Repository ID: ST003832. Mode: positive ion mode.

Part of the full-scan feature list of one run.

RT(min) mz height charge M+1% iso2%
3.67 337.128 2.0e5 - - -
3.67 180.100 1.2e5 - - -
3.67 537.079 1.0e5 - - -
3.67 400.243 8.4e4 - - -
3.67 392.130 8.1e4 - - -
3.67 488.178 7.4e4 - - -
3.67 414.141 7.0e4 - - -
3.67 442.099 6.9e4 - - -
3.67 217.107 5.9e4 - - -
3.67 384.772 5.4e4 - - -
3.69 213.087 1.1e5 - - -
3.69 393.130 9.9e4 - - -
3.72 343.113 5.0e5 - - -
3.72 126.055 1.0e5 - - -
3.72 631.186 8.1e4 - - -
3.72 75.055 6.7e4 - - -
3.74 180.093 3.5e5 - - -
3.74 632.183 2.8e5 - - -
3.74 88.039 9.5e4 - - -
3.74 249.071 8.5e4 - - -
3.74 646.180 7.3e4 - - -
3.74 222.061 6.4e4 - - -
3.74 590.174 6.0e4 - - -
3.74 123.100 5.7e4 - - -
3.74 495.102 5.3e4 - - -
3.77 180.095 4.7e5 - - -
3.77 180.078 4.6e5 - - -
3.77 215.103 3.0e5 - - -
3.77 72.044 2.4e5 - - -
3.77 180.097 1.7e5 - - -
3.77 74.060 1.1e5 - - -
3.77 147.092 9.7e4 - - -
3.77 518.188 7.9e4 - - -
3.77 99.055 7.0e4 - - -
3.77 157.013 6.8e4 - - -
3.77 256.175 6.0e4 - - -
3.79 139.087 2.0e5 - - -
3.79 180.073 1.2e5 - - -
3.79 664.210 1.1e5 - - -
3.79 296.131 5.5e4 - - -
3.79 496.146 5.1e4 - - -
3.82 180.021 1.6e5 - - -
3.82 356.135 1.4e5 - - -
3.82 384.130 8.9e4 - - -
3.82 250.092 8.5e4 - - -
3.82 93.021 7.2e4 - - -
3.82 142.050 5.2e4 - - -
3.84 366.120 2.1e5 - - -
3.84 121.076 7.9e4 - - -
3.84 172.061 7.6e4 - - -
3.84 229.199 6.1e4 - - -
3.84 100.076 6.0e4 - - -
3.87 158.094 1.5e5 - - -
3.87 504.172 1.1e5 - - -
3.87 394.115 1.1e5 - - -
3.87 368.136 1.1e5 - - -
3.87 367.135 9.3e4 - - -
3.87 491.150 8.2e4 - - -
3.87 465.152 7.5e4 - - -
3.87 185.105 6.9e4 - - -
3.87 340.123 6.9e4 - - -
3.87 473.264 6.8e4 - - -
3.87 229.082 6.6e4 - - -
3.87 672.176 6.6e4 - - -
3.87 226.118 5.8e4 - - -
3.89 284.060 2.1e5 - - -
3.89 143.034 1.3e5 - - -
3.89 200.092 8.6e4 - - -
3.92 180.079 4.4e5 - - -
3.92 180.080 3.8e5 - - -
3.92 650.193 2.0e5 - - -
3.92 180.024 1.9e5 - - -
3.92 176.055 5.2e4 - - -
3.94 180.151 2.0e5 - - -
3.94 509.071 1.9e5 - - -
3.94 87.399 1.4e5 - - -
3.94 453.103 1.2e5 - - -
3.94 143.154 9.6e4 - - -
3.94 544.168 9.4e4 - - -
3.94 313.175 6.5e4 - - -
3.97 181.084 2.4e5 - - -
3.97 220.081 2.2e5 - - -
3.97 180.076 1.7e5 - - -
3.97 206.083 1.7e5 - - -
3.99 481.194 1.8e5 - - -
3.99 287.087 1.8e5 - - -
3.99 138.056 1.6e5 - - -
3.99 301.103 1.4e5 - - -
3.99 586.225 1.3e5 - - -
3.99 144.079 1.1e5 - - -
3.99 556.168 8.1e4 - - -
4.01 233.046 1.6e5 - - -
4.01 477.044 1.2e5 - - -
4.01 112.039 9.3e4 - - -
4.01 624.032 8.3e4 - - -
4.01 126.074 8.0e4 - - -
4.01 189.087 7.9e4 - - -
4.01 730.572 7.5e4 - - -
4.04 136.062 4.0e5 - - -
4.04 423.141 1.7e5 - - -
4.04 84.044 1.1e5 - - -
4.04 674.174 1.1e5 - - -
4.04 838.558 7.6e4 - - -
4.04 228.232 6.2e4 - - -
4.06 587.221 5.4e5 - - -
4.06 460.074 1.4e5 - - -
4.06 180.066 1.3e5 - - -
4.06 214.119 1.2e5 - - -
4.06 403.044 9.9e4 - - -
4.06 105.954 7.1e4 - - -
4.06 252.939 5.9e4 - - -
4.09 492.100 3.6e5 - - -
4.09 167.045 2.5e5 - - -
4.09 189.039 2.0e5 - - -
4.09 184.108 1.6e5 - - -
4.09 230.066 9.9e4 - - -
4.09 263.084 9.0e4 - - -
4.09 767.540 7.4e4 - - -
4.09 250.941 7.3e4 - - -
4.11 443.139 2.9e5 1 25 -
4.11 530.079 1.4e5 - - -
4.11 210.134 1.1e5 - - -
4.11 496.128 9.8e4 - - -
4.11 574.178 7.1e4 - - -
4.14 344.117 9.4e4 - - -
4.14 656.164 7.4e4 - - -
4.14 767.575 6.0e4 - - -
4.16 386.073 1.9e5 - - -
4.19 461.070 4.9e5 - - -
4.19 203.054 4.0e5 - - -
4.19 347.077 3.0e5 - - -
4.19 618.167 2.1e5 - - -
4.19 718.164 1.4e5 - - -
4.19 497.142 1.4e5 - - -
4.19 290.123 1.1e5 - - -
4.19 227.102 1.1e5 - - -
4.19 315.051 9.6e4 - - -
4.19 160.097 9.4e4 - - -
4.19 156.029 6.8e4 - - -
4.21 344.044 3.1e5 - - -
4.21 454.099 2.7e5 - - -
4.21 431.060 2.6e5 - - -
4.21 467.132 2.0e5 - - -
4.21 420.094 2.0e5 - - -
4.21 137.035 1.8e5 - - -
4.21 716.557 1.8e5 - - -
4.21 700.154 1.7e5 - - -
4.21 241.075 1.7e5 - - -
4.21 586.141 1.3e5 - - -
4.21 781.555 1.2e5 - - -
4.21 588.224 1.2e5 - - -
4.21 485.129 1.1e5 - - -
4.21 502.084 1.0e5 - - -
4.21 229.082 8.8e4 - - -
4.21 248.076 7.7e4 - - -
4.21 824.651 7.1e4 - - -
4.24 486.126 4.3e5 - - -
4.24 205.034 4.1e5 - - -
4.24 412.089 1.8e5 - - -
4.24 202.107 1.6e5 - - -
4.24 144.066 1.5e5 - - -
4.24 723.120 1.2e5 - - -
4.24 491.081 1.2e5 - - -
4.24 290.095 1.0e5 - - -
4.24 506.171 9.7e4 - - -
4.24 572.162 9.6e4 - - -
4.26 403.065 1.7e5 - - -
4.26 556.131 1.2e5 - - -
4.26 705.524 1.1e5 - - -
4.26 128.034 9.8e4 - - -
4.26 317.098 8.4e4 - - -
4.29 569.210 1.6e5 - - -
4.29 266.067 1.0e5 - - -
4.29 202.180 8.3e4 - - -
4.31 529.169 3.0e5 - - -
4.31 218.139 1.5e5 - - -
4.31 330.118 1.4e5 - - -
4.31 193.083 1.2e5 - - -
4.31 771.570 1.0e5 - - -
4.34 424.089 4.8e5 - - -
4.34 773.586 1.8e5 - - -
4.34 423.092 1.2e5 - - -
4.34 574.068 1.2e5 - - -
4.34 815.694 1.1e5 - - -
4.34 343.048 1.1e5 - - -
4.34 632.147 1.1e5 - - -
4.34 189.087 1.1e5 - - -
4.34 194.118 9.7e4 - - -
4.34 278.087 9.0e4 - - -
4.34 246.061 8.3e4 - - -
4.34 422.022 7.5e4 - - -
4.36 261.108 4.9e5 - - -
4.36 450.140 2.4e5 - - -
4.36 491.024 1.9e5 - - -
4.36 750.540 1.4e5 - - -
4.36 842.660 1.3e5 - - -
4.36 527.153 1.1e5 - - -
4.36 248.170 9.6e4 - - -
4.36 242.100 8.4e4 - - -
4.39 411.113 4.1e5 - - -
